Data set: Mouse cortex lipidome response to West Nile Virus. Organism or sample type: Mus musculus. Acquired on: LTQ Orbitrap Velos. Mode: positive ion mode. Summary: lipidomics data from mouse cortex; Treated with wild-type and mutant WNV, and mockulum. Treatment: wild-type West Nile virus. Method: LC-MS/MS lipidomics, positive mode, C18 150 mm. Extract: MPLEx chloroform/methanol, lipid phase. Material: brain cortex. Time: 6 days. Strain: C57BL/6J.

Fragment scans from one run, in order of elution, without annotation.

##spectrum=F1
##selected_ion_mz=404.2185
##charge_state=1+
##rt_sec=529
   Product m/z              I
      140.0260              6
      170.0961              7
      182.1539              5
      199.1801              7
      206.0727             20
      221.1101              6
      265.2270              8
      321.1721            100
      370.1926              9
      387.2190             49

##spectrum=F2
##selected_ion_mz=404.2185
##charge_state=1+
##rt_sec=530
   Product m/z              I
      199.1639              8
      206.1000              6
      321.1539             66
      341.2044              6
      386.0233             14
      387.2338            100

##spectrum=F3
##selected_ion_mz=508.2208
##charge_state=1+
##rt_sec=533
   Product m/z              I
      128.9530              7
      351.0400              8
      407.1014            100
      463.1648             26
      471.1640              4
      490.3718              6

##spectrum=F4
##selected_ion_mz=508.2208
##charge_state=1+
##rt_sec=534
   Product m/z              I
      195.0525             17
      408.4734              6
      421.3553              5
      445.2564              5
      462.4805              7
      463.1768            100
      489.3918              6
      490.3651             20
      491.4286             11

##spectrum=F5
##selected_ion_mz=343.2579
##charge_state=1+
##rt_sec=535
   Product m/z              I
      169.1502              6
      172.1560              6
      186.1305            100
      196.0532             15
      259.1039             10
      260.1021             31
      261.1808              7
      273.1817              7
      284.8511              7
      287.0308             11
      290.3116             11
      294.2507             39
      295.1328              8
      296.2753             10
      307.3494              6
      324.9902             26

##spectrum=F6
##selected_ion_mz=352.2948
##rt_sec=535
   Product m/z              I
       94.0264              8
      136.0731              4
      151.0962              6
      165.1121             83
      166.0836             36
      180.0995             11
      194.1149            100
      195.1226             27
      224.1253             46
      238.1409             39
      252.1556              6

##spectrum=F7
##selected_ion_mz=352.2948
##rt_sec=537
   Product m/z              I
      101.1251              6
      166.2033             16
      194.1848             73
      195.1932             28
      204.0143              5
      224.1342             18
      238.1265            100
      238.7583              9
      240.0766             22
      266.9276              5
      282.2509              9
      289.2666              9
      296.2422             20
      308.2609             10
      309.3115             12
      310.2745              5
      316.2123              6
      334.3707             27

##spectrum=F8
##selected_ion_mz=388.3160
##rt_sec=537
   Product m/z              I
      175.0152              4
      276.0710              4
      331.1300             26
      332.1334            100

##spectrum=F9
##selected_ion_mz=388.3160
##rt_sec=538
   Product m/z              I
      278.1760             15
      296.2013              6
      331.1390             25
      332.0845            100
      343.1935             26

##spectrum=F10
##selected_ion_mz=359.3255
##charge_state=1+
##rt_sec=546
   Product m/z              I
      186.1688              4
      230.1473              7
      267.8985              5
      278.2464              7
      291.1311              7
      296.1718             42
      300.2628             23
      301.1243              5
      314.2015            100
      317.2136              8
      341.1537             27
      342.1432             24

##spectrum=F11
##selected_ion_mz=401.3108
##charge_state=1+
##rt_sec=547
   Product m/z              I
      195.0800             15
      215.1174              9
      236.1331             33
      271.1944              9
      300.1760             15
      301.2138             36
      316.1693             10
      327.2355             17
      339.1848              9
      340.4073              9
      341.0633              8
      355.2964              8
      356.3122             16
      357.1192             12
      365.3663             35
      383.1734            100
      384.2288             12
      392.8111             12

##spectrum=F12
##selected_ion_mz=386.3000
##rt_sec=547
   Product m/z              I
      185.1077              6
      258.1794              7
      262.1226              6
      270.1543             10
      274.2396              7
      276.2585             46
      279.1937              8
      294.2167             17
      295.2856             15
      323.1838             74
      328.2274             16
      330.1376             11
      331.0849             81
      340.2529              9
      341.2101            100
      350.1620              9
      368.2650             44
      369.2771             17

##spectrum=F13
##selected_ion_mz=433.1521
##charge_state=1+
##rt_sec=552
   Product m/z              I
      216.1762             11
      223.9962              6
      245.0170             16
      279.0795             10
      280.0455             42
      320.9356             29
      321.9423             43
      322.9333             14
      336.2001              8
      374.2101              9
      377.0666             23
      378.0269            100
      380.3275              6
      388.1696             15
      389.1792             79
      398.1832             15
      416.2215             18
      417.3649              7

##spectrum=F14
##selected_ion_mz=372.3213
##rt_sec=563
   Product m/z              I
      129.0373             16
      227.1764             17
      233.1824             37
      234.1796             18
      260.2292             26
      269.2942             14
      287.3006             14
      289.1872             25
      290.0967             35
      309.3645             14
      313.2202             17
      315.3472             12
      327.1752             79
      336.3084             56
      337.2881             13
      354.2415             41
      355.2269             49
      356.1938            100

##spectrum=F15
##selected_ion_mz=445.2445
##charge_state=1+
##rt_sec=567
   Product m/z              I
      128.9528              6
      245.2985              6
      341.0108             11
      357.1043              6
      360.2161            100
      361.3715              5
      385.3014              7
      400.2438              8
      409.1733              5
      410.4947              6
      427.3184             16
      428.3631             24
      429.2039             40

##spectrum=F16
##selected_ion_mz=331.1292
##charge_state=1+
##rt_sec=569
   Product m/z              I
       83.0521              5
      174.9535             65
      180.9207              9
      227.0226              8
      231.0065             40
      275.0690            100

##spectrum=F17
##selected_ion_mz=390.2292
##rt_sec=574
   Product m/z              I
      184.1122             16
      185.0921              6
      219.9830             67
      237.1434            100
      249.0246             50
      261.2507             10
      278.2247             14
      279.1659              6
      280.2437              8
      293.0587             55
      333.0980              7
      334.1761              9
      342.1473              7
      344.1530             10
      345.2240             26
      359.1869             36
      372.3246             12
      373.2152             33

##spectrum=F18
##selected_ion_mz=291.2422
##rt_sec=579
   Product m/z              I
      171.1682              6
      178.9979              6
      206.1467             34
      208.0796             19
      215.0351              4
      217.1109              8
      221.1873              9
      232.9371              5
      235.1497              7
      248.9897              9
      256.0509              4
      273.3060             35
      274.2508            100

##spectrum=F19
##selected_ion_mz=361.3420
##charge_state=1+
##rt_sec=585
   Product m/z              I
      177.1099              5
      223.1656              6
      259.1773              4
      298.2202              9
      315.2111              5
      316.2517            100
      317.0899              5
      329.2441              8
      343.2149             17
      344.1841              9

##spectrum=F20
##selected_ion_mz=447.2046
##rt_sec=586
   Product m/z              I
      165.0310             27
      241.0623              9
      297.1249             17
      315.2317              6
      318.2424              4
      332.2581              5
      353.1876             88
      391.1433             39
      412.3211              4
      413.3047             16
      430.3312              8
      447.2058            100

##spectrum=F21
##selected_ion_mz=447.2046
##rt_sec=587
   Product m/z              I
      332.3482              4
      349.2643             10
      353.1878             61
      391.1084             88
      412.3228              7
      413.3000              8
      429.4417              7
      430.3190            100

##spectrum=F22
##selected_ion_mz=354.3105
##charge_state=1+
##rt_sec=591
   Product m/z              I
      103.0400            100
      165.0800              7
      175.0057             83
      194.0237             41
      195.0566              6
      336.3183             23
      337.2686             41

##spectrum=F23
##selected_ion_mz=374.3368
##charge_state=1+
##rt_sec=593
   Product m/z              I
      128.9489              7
      150.0536              9
      165.0111              8
      166.1132              8
      171.1629              8
      217.1738              7
      218.0505             41
      229.2581             13
      250.1392             15
      255.2883             34
      273.1235              7
      276.2802            100
      293.2839             68
      294.1576              8
      329.3127             46
      336.3165             34
      356.2220             89
      357.3426             33

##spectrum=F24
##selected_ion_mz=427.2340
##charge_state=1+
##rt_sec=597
   Product m/z              I
      110.9826              4
      128.9657             15
      269.1279            100
      287.1517             25
      409.2422             12
      410.3531              4

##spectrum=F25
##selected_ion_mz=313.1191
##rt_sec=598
   Product m/z              I
       83.0482             40
      174.9296             30
      227.0836             10
      257.0214            100
      283.3292              4
      294.3364              4
      295.2884             12

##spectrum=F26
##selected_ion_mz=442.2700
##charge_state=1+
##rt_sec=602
   Product m/z              I
      115.1568              9
      128.9187             43
      294.2001              8
      295.2309              9
      307.2228             10
      308.1856              8
      337.3203             16
      351.3455             11
      360.2753             62
      361.3414             12
      379.2496             33
      382.3119             31
      397.2683             42
      410.3581             19
      424.3078             76
      425.2927            100
      432.7666              8
      433.4865              8

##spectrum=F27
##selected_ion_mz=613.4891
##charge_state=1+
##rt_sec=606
   Product m/z              I
      128.9538              7
      149.0446              5
      261.8582              5
      262.2416              5
      286.8358              4
      300.2164             22
      301.0550              6
      318.2268            100
      336.2411              5
      357.0663             15
      358.0668             17
      431.1387              5
      456.3965              5
      509.1952             11
      527.2121             73
      540.2782              4
      577.4571             60
      595.4653             20

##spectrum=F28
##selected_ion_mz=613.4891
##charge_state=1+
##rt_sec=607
   Product m/z              I
      355.1313              9
      356.0466             24
      357.1196             28
      358.1096             29
      527.2795             18
      555.4648              6
      577.5225             71
      595.4703            100
      596.1138              6
      604.7672              4

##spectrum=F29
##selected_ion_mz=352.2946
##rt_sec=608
   Product m/z              I
       94.0263             23
      109.0258              8
      123.0652             25
      124.0732             18
      152.0680            100
      165.1122              8
      166.0836             65
      180.0987              5
      184.0261              6
      194.1154              6
      210.1095             42
      236.1254             26
      254.1033              5
      334.2331              6
      335.2982              6

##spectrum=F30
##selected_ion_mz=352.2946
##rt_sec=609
   Product m/z              I
      124.0313             17
      151.8923             56
      153.0257             18
      166.0551             45
      188.8432             12
      190.0660             10
      194.1212             20
      197.9746             10
      208.0391             29
      210.0303            100
      212.0686             14
      236.1023             26
      249.1660             10
      268.2717              8
      306.2715             20
      333.1442             13
      334.1679             37
      335.3298             33

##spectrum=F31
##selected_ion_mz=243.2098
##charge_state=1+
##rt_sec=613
   Product m/z              I
       95.1019             10
      105.0891              4
      123.1092              7
      131.0777             21
      133.1257             16
      135.1212             11
      145.1155             32
      147.1700             25
      149.0751              7
      159.0179             67
      161.1046             39
      163.1490              6
      173.1087            100
      175.0840             24
      187.1112             95
      201.1715             35
      215.1006             32

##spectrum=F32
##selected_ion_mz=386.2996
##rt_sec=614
   Product m/z              I
      293.1619             11
      341.2021            100
      369.1898             10

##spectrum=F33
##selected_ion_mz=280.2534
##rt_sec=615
   Product m/z              I
      179.1276              6
      245.2594             36
      262.3114             11
      263.2012            100

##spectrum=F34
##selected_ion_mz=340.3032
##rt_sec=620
   Product m/z              I
      169.0946              5
      194.1141              9
      206.1155              8
      216.0963              6
      228.1328             13
      240.1331             28
      259.2010              4
      316.2239              7
      322.2109             82
      338.2059            100

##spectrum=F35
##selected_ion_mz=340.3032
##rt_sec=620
   Product m/z              I
      194.1494              6
      240.1879              8
      322.2365            100
      338.1458             32

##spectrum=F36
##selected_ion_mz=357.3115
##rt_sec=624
   Product m/z              I
      125.1128              5
      186.1663              5
      219.9619              4
      268.9307              6
      271.0597              6
      280.6951              8
      294.2188             44
      299.0879              9
      312.1977            100
      313.0789              6
      329.2125             12
      339.0864             42
      340.1938             12

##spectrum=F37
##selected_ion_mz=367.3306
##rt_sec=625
   Product m/z              I
      117.0921              8
      155.8305              8
      168.8839             10
      189.0279              8
      209.8024              8
      225.1201            100
      256.0339              9
      275.0764              9
      280.0325             10
      320.2548             27
      321.2585             28
      333.7943              9
      335.2389             11
      349.2741             10
      351.7897             10
      365.0965              8
      367.3319             88

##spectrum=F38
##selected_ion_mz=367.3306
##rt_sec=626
   Product m/z              I
      225.0381             14
      294.1691            100
      307.1820              7
      309.2225              9
      320.3560              6
      321.2414              5
      322.2271              4
      335.3499              4
      349.2210             36
      350.3451              5

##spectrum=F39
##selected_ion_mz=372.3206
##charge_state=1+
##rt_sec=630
   Product m/z              I
      129.0197             10
      147.0116              7
      242.1792              7
      259.1156             15
      260.1880             33
      282.2083              7
      299.2034             28
      300.1631            100
      309.1777              9
      313.3313              7
      315.0278             10
      316.1009             49
      327.0947             44
      336.2841             28
      340.3302              7
      354.2297             60
      355.1747             17
      356.0467             30

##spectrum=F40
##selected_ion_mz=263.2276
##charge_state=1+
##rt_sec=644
   Product m/z              I
       95.0416              7
      109.1221              6
      121.0330              6
      123.1275             11
      134.9651              6
      137.1642             17
      150.9867             13
      163.1754             11
      175.1252             22
      179.1373              9
      207.1511              5
      245.1971            100

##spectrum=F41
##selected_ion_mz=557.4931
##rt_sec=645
   Product m/z              I
      279.2591              7
      311.3067              4
      385.3283             15
      386.2578              4
      481.3406              7
      498.2588              4
      499.3499             16
      521.4835              5
      522.4313             25
      523.4265             17
      539.3575             43
      540.4662            100
      541.4921              6
      546.0608              5

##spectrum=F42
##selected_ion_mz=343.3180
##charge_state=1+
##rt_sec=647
   Product m/z              I
      119.0443              5
      181.0830              4
      231.1638             10
      243.2743             10
      271.2010              6
      279.3278             22
      280.2390            100
      294.3040             20
      295.1965             29
      297.3319             15
      298.3304             66
      325.2950             53
      326.2565             32

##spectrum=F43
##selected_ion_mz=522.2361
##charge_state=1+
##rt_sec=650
   Product m/z              I
      337.4100              7
      449.1213            100
      466.2213             11
      477.3284              5
      504.3719             25
      505.3253             59

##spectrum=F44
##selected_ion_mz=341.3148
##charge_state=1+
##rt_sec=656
   Product m/z              I
       95.0857             91
      109.1003             87
      128.1073            100
      144.1419             69
      163.9214             54
      244.2131             69
      260.2191             57
      262.2209             84
      278.2439             80
      304.9808             60
      325.2179             75

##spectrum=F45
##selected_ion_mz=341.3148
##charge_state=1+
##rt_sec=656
   Product m/z              I
      278.1875             10
      279.1711            100
      294.1882              5
      324.2306             24
      325.1721             13

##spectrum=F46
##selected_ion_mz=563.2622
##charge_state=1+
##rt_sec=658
   Product m/z              I
      236.0428              5
      238.1617              5
      283.1399              5
      284.0922             10
      318.0469             11
      362.8381              5
      413.4377              4
      499.3785              6
      503.4239              5
      505.3671             10
      506.3264              4
      507.2964            100
      517.3729             12
      518.4617             12
      519.3286             15
      544.4324             24
      545.4058             33
      546.4938             13

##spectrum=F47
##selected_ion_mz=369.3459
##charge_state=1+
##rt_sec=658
   Product m/z              I
      149.0453              5
      166.0769              8
      227.0461             26
      257.0588              5
      261.0681              5
      278.2434              4
      327.0775            100
      328.0801             11
      369.3458             14

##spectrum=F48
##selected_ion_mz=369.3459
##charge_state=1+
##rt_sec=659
   Product m/z              I
      170.8631              6
      226.9146             19
      278.3113              7
      280.3253             11
      281.0831             14
      283.0356              9
      296.2211              9
      309.3546              6
      311.2886              6
      313.1971            100
      324.2121             27
      327.1102             50
      337.3805              7
      351.2622             38
      352.2349             17

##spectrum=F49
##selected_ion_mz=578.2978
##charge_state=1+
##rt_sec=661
   Product m/z              I
      239.2808             18
      247.2411             17
      265.2521             53
      280.1258             19
      282.1281             27
      298.1416             41
      301.0034             17
      361.3471             19
      487.1805             16
      515.3978             22
      518.2753             15
      522.2848            100
      533.2333             39
      542.4294             14
      559.6223             47
      560.3854             99
      561.3550             60
      569.6539             18

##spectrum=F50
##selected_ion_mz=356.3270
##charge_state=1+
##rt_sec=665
   Product m/z              I
      187.1061              4
      200.1513              6
      212.2415              9
      216.0578              8
      224.0797              5
      238.0933              9
      256.1577             30
      267.0642             11
      267.9963             12
      296.3458              4
      300.2413              9
      311.2532             38
      320.2018              9
      322.2514             50
      324.3931              6
      338.2953            100
      339.2990             23
      340.1598              5

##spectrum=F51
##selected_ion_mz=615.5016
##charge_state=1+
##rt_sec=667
   Product m/z              I
      242.1375              4
      357.0182              4
      358.0994             10
      359.1069              4
      509.3755              7
      510.2619             30
      527.3316             15
      528.2986             80
      529.3435              6
      579.5178             16
      597.5095            100
      598.2736             13

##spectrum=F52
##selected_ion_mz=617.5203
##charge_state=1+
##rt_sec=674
   Product m/z              I
      581.5504             68
      599.5820            100
      600.5343             10
      608.8263              5
      617.5273             25

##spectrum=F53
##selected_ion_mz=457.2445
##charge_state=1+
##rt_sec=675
   Product m/z              I
      156.1235             25
      171.1335             13
      219.1817             16
      267.1172             12
      324.0196              9
      341.1782             18
      385.2150              9
      394.1668             16
      395.2067             10
      396.1496              8
      397.2565             19
      399.1884             11
      411.2733              9
      412.2415             33
      425.1941             12
      439.1857            100
      440.2802             57
      441.0490             22

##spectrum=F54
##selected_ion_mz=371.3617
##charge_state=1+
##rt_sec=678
   Product m/z              I
      128.9358             11
      146.9736              9
      172.0388             11
      241.0889             13
      259.1098             43
      313.2086              6
      315.0979            100
      326.1989              4
      328.9465              5
      353.2228              9
      354.9449             25

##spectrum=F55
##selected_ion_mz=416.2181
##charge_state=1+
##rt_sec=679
   Product m/z              I
      315.1346            100
      371.1971             65

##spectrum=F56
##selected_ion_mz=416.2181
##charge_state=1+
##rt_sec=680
   Product m/z              I
      354.2479              4
      356.2336              9
      371.1824            100
      397.3070              4
      398.2337             16
      399.2150             24

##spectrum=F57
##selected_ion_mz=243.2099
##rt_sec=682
   Product m/z              I
      105.1024              4
      107.0583              8
      121.1107             13
      131.0543             20
      132.9798             10
      145.1075             32
      145.9783              4
      147.1072             26
      159.0629             53
      161.1324             54
      163.1594              7
      173.0570            100
      175.0724             15
      187.0779             83
      201.1744             41
      215.1227             31
      225.1456              5

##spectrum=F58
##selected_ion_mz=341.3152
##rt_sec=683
   Product m/z              I
       91.0844             40
      114.0912             47
      163.1749             52
      243.2070             49
      247.0467             59
      269.2121             78
      285.8033             43
      287.2218            100
      324.2207             51

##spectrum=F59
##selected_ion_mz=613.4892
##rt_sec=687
   Product m/z              I
      124.9373             16
      142.9479              7
      318.2273              6
      357.0698              5
      509.2033             19
      527.2131            100

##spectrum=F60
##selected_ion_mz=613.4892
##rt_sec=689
   Product m/z              I
      355.0844             23
      356.0579             60
      357.0659             60
      357.9782             45
      416.2250              6
      499.3572              6
      523.4145             10
      527.2137            100
      528.2756             11
      539.4031              7
      555.3749             21
      568.2314             10
      577.6718              9
      580.1744              6
      583.4609              8
      595.3707             41
      604.6402             12
      613.4828             31

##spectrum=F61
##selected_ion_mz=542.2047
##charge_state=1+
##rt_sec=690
   Product m/z              I
      183.9968             24
      484.3676             11
      524.2546             44
      525.1667            100

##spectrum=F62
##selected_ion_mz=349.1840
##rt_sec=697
   Product m/z              I
      175.0754              8
      206.0989              4
      208.1257              9
      223.1987              7
      231.1227              4
      232.9810              4
      235.1164             52
      249.1037             57
      250.1146             47
      254.1285             10
      265.0823              5
      266.0932             37
      293.0085             71
      317.2417              7
      331.2227            100
      332.2339             61

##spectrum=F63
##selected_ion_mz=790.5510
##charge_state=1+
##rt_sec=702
   Product m/z              I
      233.1206              5
      291.1883             13
      465.5589              6
      605.6671            100
      649.6801              4
      772.9187             11
      773.5969             68

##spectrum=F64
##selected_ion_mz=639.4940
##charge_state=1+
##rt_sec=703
   Product m/z              I
      128.9536              4
      232.1152              5
      320.2554            100
      342.2377             31
      360.2344             30
      378.2462              8

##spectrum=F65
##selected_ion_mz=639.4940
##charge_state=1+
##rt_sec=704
   Product m/z              I
      210.1609              4
      277.3148              4
      292.1654              8
      294.2373             19
      320.1974            100
      342.2099             96
      554.0671              4
      595.2360              5
      603.4711              6
      621.5476             48
      630.6566              4

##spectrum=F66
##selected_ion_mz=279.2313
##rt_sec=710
   Product m/z              I
      122.8797              5
      128.0945              5
      133.0270              8
      137.1563             10
      141.1595              8
      149.1764             14
      151.1656             13
      152.9803              6
      163.1173              7
      177.1530              7
      197.2204              5
      205.0200             45
      217.1763             13
      238.2722              5
      243.2271             46
      245.2531              6
      261.2758            100
      262.2589             12

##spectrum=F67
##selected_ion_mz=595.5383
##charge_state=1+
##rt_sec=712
   Product m/z              I
      194.0370             11
      206.0438              9
      208.0515              9
      258.0947             11
      441.2543             13
      503.1857              9
      508.2457             14
      532.3316             12
      533.4213             11
      537.3791             43
      539.2498            100
      540.2631              9
      564.6825              9
      576.6542             11
      577.4355             44
      578.3568             28
      586.0943             12
      595.5372             12

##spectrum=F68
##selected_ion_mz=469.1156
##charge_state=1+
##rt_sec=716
   Product m/z              I
      183.9897             59
      184.9717              7
      260.1103              5
      296.3130              4
      413.0154            100
      414.0638             15
      423.2111             17
      450.2739             63
      451.3454             54
      452.2277              8

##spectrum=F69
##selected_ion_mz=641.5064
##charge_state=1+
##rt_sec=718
   Product m/z              I
      292.3252             12
      294.1756             12
      296.2582              9
      320.1836             36
      321.2881             10
      343.3380             10
      344.0795              7
      346.0847              8
      453.1166              7
      456.2789             11
      553.4088              7
      556.2097             17
      581.1161              7
      583.1771             12
      595.4025              8
      605.4839             21
      623.5249            100
      624.6027             12

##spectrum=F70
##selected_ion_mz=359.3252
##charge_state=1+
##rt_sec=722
   Product m/z              I
      128.1024             67
      149.0856             14
      151.0725             12
      153.1620             13
      156.1865             11
      168.0942             30
      169.0462             13
      170.1542             57
      184.0797             37
      186.1640             24
      188.1367              7
      261.1771             15
      278.1958              9
      279.2184             45
      280.2522             21
      296.2342            100
      314.1985             31
      341.2659             18

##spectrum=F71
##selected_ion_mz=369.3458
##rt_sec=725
   Product m/z              I
      171.1494              5
      181.0253             12
      198.2213              9
      310.2727              6
      313.1190              8
      318.3755              4
      327.0774            100
      369.3470             27

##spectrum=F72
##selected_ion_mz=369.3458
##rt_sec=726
   Product m/z              I
      171.0966              4
      296.1721            100
      297.1478              4
      309.2438              4
      310.2092              4
      313.1535             17
      323.3117              6
      324.2188             16
      327.0311             33
      337.2355              5
      351.2765             29
      352.3025              4

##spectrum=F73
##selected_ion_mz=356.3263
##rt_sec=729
   Product m/z              I
      175.1454             12
      228.2321              9
      239.1615             12
      268.0291              8
      269.1353             10
      280.2380             25
      284.2683             17
      292.2853             17
      293.2661             20
      296.2578             72
      298.3462             13
      310.2713             33
      311.2283            100
      318.2630             41
      320.3021              9
      322.1212             10
      338.2945             91
      339.1924             43

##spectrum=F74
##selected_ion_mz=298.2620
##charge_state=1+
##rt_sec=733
   Product m/z              I
      245.1489              7
      263.1767             25
      280.2206             46
      281.1764            100
